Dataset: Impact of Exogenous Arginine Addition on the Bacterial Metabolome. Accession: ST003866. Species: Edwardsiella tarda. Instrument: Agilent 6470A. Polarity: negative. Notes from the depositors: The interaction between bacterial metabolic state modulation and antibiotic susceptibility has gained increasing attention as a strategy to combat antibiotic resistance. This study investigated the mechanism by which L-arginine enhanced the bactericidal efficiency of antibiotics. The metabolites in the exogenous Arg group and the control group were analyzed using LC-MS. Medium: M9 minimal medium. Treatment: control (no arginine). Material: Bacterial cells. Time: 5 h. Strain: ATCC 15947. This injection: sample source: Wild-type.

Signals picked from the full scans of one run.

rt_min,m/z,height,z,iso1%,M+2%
10.43,437.231,7.1e5,-,-,-
10.43,435.347,5.4e5,-,-,-
10.44,435.327,2.1e6,-,-,-
10.44,384.161,1.7e6,1,16,-
10.44,799.133,4.8e5,-,-,-
10.45,423.267,1.8e6,-,-,-
10.45,116.951,5.5e5,-,-,-
10.46,118.925,1.2e6,-,-,-
10.46,115.897,7.3e5,-,-,-
10.47,116.904,5.2e5,-,-,-
10.48,475.328,1.2e6,-,-,-
10.48,843.177,1.0e6,1,38,-
10.49,585.432,1.0e6,-,-,-
10.49,112.962,8.4e5,-,-,-
10.50,435.416,4.0e6,1,20,-
10.50,435.097,1.0e6,-,-,-
10.50,145.922,8.6e5,-,-,-
10.51,173.925,2.9e6,-,-,-
10.52,506.324,2.3e6,1,29,-
10.52,423.087,8.2e5,-,-,-
10.53,477.342,1.7e6,1,34,-
10.53,464.251,1.6e6,1,16,-
10.53,112.988,9.8e5,-,-,-
10.53,979.152,6.3e5,-,-,-
10.55,115.923,9.5e5,-,-,-
10.55,130.948,6.4e5,-,-,-
10.55,531.234,6.2e5,1,41,-
10.55,436.289,5.8e5,-,-,-
10.55,393.278,2.4e6,1,26,32
10.55,440.222,1.6e6,1,37,-
10.55,457.226,8.4e5,-,-,-
10.56,492.242,4.7e6,-,-,-
10.56,463.207,1.4e6,-,-,-
10.56,118.925,1.3e6,-,-,-
10.56,432.547,1.1e6,-,-,-
10.56,763.189,8.2e5,-,-,-
10.56,628.218,7.3e5,-,-,-
10.56,490.226,6.0e5,-,-,-
10.56,424.270,5.6e5,-,-,-
10.56,471.213,5.0e5,-,-,-
10.57,559.226,4.7e6,-,-,-
10.57,105.813,1.9e6,-,-,-
10.57,105.815,9.0e5,-,-,-
10.57,425.869,5.8e5,-,-,-
10.58,481.211,6.8e5,-,-,-
10.59,165.040,3.2e6,-,-,-
10.59,149.008,1.1e6,-,-,-
10.59,423.086,6.1e5,-,-,-
10.59,435.096,4.9e5,-,-,-
10.60,627.214,3.1e6,-,-,-
10.60,239.059,1.7e6,-,-,-
10.60,423.279,1.4e6,-,-,-
10.60,695.202,1.3e6,1,31,-
10.60,493.244,8.4e5,-,-,-
10.61,443.247,2.0e6,1,27,-
10.61,423.094,1.1e6,-,-,-
10.61,674.477,8.3e5,1,45,-
10.61,134.893,5.3e5,-,-,-
10.61,410.175,4.9e5,-,-,-
10.62,521.287,1.3e6,1,28,-
10.62,435.281,1.2e6,-,-,-
10.62,560.230,1.2e6,1,21,-
10.62,435.308,6.7e5,-,-,-
10.62,112.980,5.7e5,-,-,-
10.62,831.178,4.8e5,-,-,-
10.63,349.236,3.0e6,1,20,-
10.63,313.078,9.0e5,-,-,-
10.63,417.222,7.8e5,-,-,-
10.63,381.173,5.5e5,-,-,-
10.63,485.210,5.3e5,-,-,-
10.64,985.556,1.2e6,1,52,16
10.64,371.279,6.4e5,-,-,-
10.64,130.936,5.9e5,-,-,-
10.66,113.008,8.4e5,-,-,-
10.67,130.937,9.8e5,-,-,-
10.68,112.962,1.1e6,-,-,-
10.68,449.297,7.1e5,-,-,-
10.69,440.223,2.7e6,1,26,-
10.69,130.949,1.7e6,-,-,-
10.71,223.028,2.5e6,-,-,-
10.71,130.929,2.4e6,-,-,-
10.71,130.915,2.2e6,-,-,-
10.71,283.264,1.5e6,1,21,-
10.71,130.938,1.3e6,-,-,-
10.71,112.970,9.9e5,-,-,-
10.71,130.950,9.8e5,-,-,-
10.71,473.221,8.9e5,1,23,-
10.71,112.317,8.5e5,-,-,-
10.71,157.010,7.0e5,-,-,-
10.72,773.589,3.6e6,1,63,20
10.72,117.935,2.1e6,-,-,-
10.72,269.248,1.8e6,1,18,-
10.72,780.523,7.0e5,1,65,-
10.73,102.931,1.8e6,-,-,-
10.73,283.110,1.6e6,1,16,-
10.73,134.920,1.4e6,-,-,-
10.73,113.006,1.1e6,-,-,-
10.73,144.991,8.7e5,-,-,-
10.73,690.879,4.9e5,-,-,-
10.74,489.277,4.5e6,1,31,-
10.74,724.873,3.7e6,1,14,-
10.74,585.242,3.4e6,1,23,-
10.74,115.943,2.2e6,-,-,-
10.74,118.925,2.2e6,-,-,-
10.74,792.861,2.1e6,-,-,-
10.74,860.849,1.3e6,-,-,-
10.74,449.286,9.8e5,-,-,-
10.74,758.867,6.6e5,-,-,-
10.74,449.231,6.1e5,-,-,-
10.74,507.225,5.6e5,-,-,-
10.75,653.230,1.9e6,1,28,-
10.75,115.897,1.8e6,-,-,-
10.75,721.218,1.0e6,-,-,-
10.75,112.980,6.2e5,-,-,-
10.75,100.914,5.1e5,-,-,-
10.76,789.206,5.2e5,1,42,-
10.77,589.901,1.1e6,-,-,-
10.79,505.782,8.6e5,-,-,-
10.79,435.287,7.7e5,-,-,-
10.81,258.915,7.7e5,-,-,-
10.81,391.225,5.7e5,-,-,-
10.82,112.980,7.2e5,-,-,-
10.82,557.210,6.7e5,-,-,-
10.84,115.897,7.7e5,-,-,-
10.87,702.508,2.5e6,1,46,12
10.89,112.962,1.3e6,-,-,-
10.89,115.915,6.0e5,-,-,-
10.89,130.937,5.1e5,-,-,-
10.93,521.913,1.3e6,-,-,-
10.93,730.465,5.6e5,1,33,-
10.94,662.477,3.0e6,1,41,10
10.94,513.291,1.3e6,-,-,-
10.95,114.989,1.1e6,-,-,-
10.95,376.903,8.5e5,-,-,-
10.96,173.925,3.7e6,-,-,-
10.97,118.925,1.3e6,-,-,-
10.97,444.891,5.8e5,-,-,-
10.97,384.947,5.1e5,-,-,-
10.99,385.938,1.8e6,-,-,-
10.99,472.257,7.3e5,-,-,-
11.00,1047.569,6.9e5,-,-,-
11.00,522.914,5.5e5,-,-,-
11.01,115.915,6.4e5,-,-,-
11.01,130.937,5.5e5,-,-,-
11.03,306.919,3.6e6,-,-,-
11.03,600.253,6.6e5,1,29,-
11.04,374.906,2.5e6,-,-,-
11.04,541.270,2.2e6,1,34,8
11.04,510.881,1.7e6,-,-,-
11.04,435.268,9.5e5,-,-,-
11.04,410.860,5.8e5,-,-,-
11.04,698.874,5.4e5,-,-,-
11.04,449.451,4.8e5,-,-,-
11.05,532.265,2.0e6,1,28,-
11.05,442.893,1.9e6,-,-,-
11.05,499.280,1.5e6,1,22,-
11.05,578.869,1.3e6,-,-,-
11.05,426.923,1.1e6,-,-,-
11.05,646.856,9.2e5,-,-,-
11.05,609.258,6.7e5,1,36,-
11.05,714.844,6.6e5,-,-,-
11.05,590.902,4.9e5,-,-,-
11.06,1025.587,2.1e6,-,-,-
11.07,653.230,2.9e6,-,-,-
11.07,986.559,1.1e6,-,-,-
11.07,494.910,1.1e6,-,-,-
11.07,282.251,9.1e5,-,-,-
11.07,928.837,7.5e5,-,-,-
11.07,1007.536,6.0e5,-,-,-
11.08,585.242,5.0e6,1,25,-
11.08,470.880,1.5e6,-,-,-
11.08,721.218,1.4e6,-,-,-
11.08,519.798,1.2e6,-,-,-
11.08,308.915,1.1e6,-,-,-
11.08,112.317,1.0e6,-,-,-
11.08,507.225,6.9e5,-,-,-
11.08,999.571,5.4e5,1,57,-
11.08,857.193,5.0e5,-,-,-
11.09,394.890,4.0e6,-,-,-
11.09,326.903,2.0e6,-,-,-
11.09,146.937,1.8e6,-,-,-
11.09,258.915,1.5e6,-,-,-
11.09,499.782,8.9e5,-,-,-
11.09,221.946,8.5e5,-,-,-
11.09,530.865,6.3e5,-,-,-
11.09,598.853,5.9e5,-,-,-
11.11,789.206,8.7e5,1,43,-
11.11,700.492,5.1e5,1,50,-
11.12,985.555,2.2e6,-,-,-
11.12,170.943,9.6e5,-,-,-
11.12,318.952,9.5e5,-,-,-
11.12,654.233,8.9e5,-,-,-
11.12,697.509,8.0e5,-,-,-
11.12,630.886,7.6e5,-,-,-
11.12,386.939,7.3e5,-,-,-
11.12,449.095,6.2e5,-,-,-
11.12,115.914,6.0e5,-,-,-
11.12,363.194,5.0e5,-,-,-
11.12,520.300,4.8e5,-,-,-
11.14,599.529,5.8e5,-,-,-
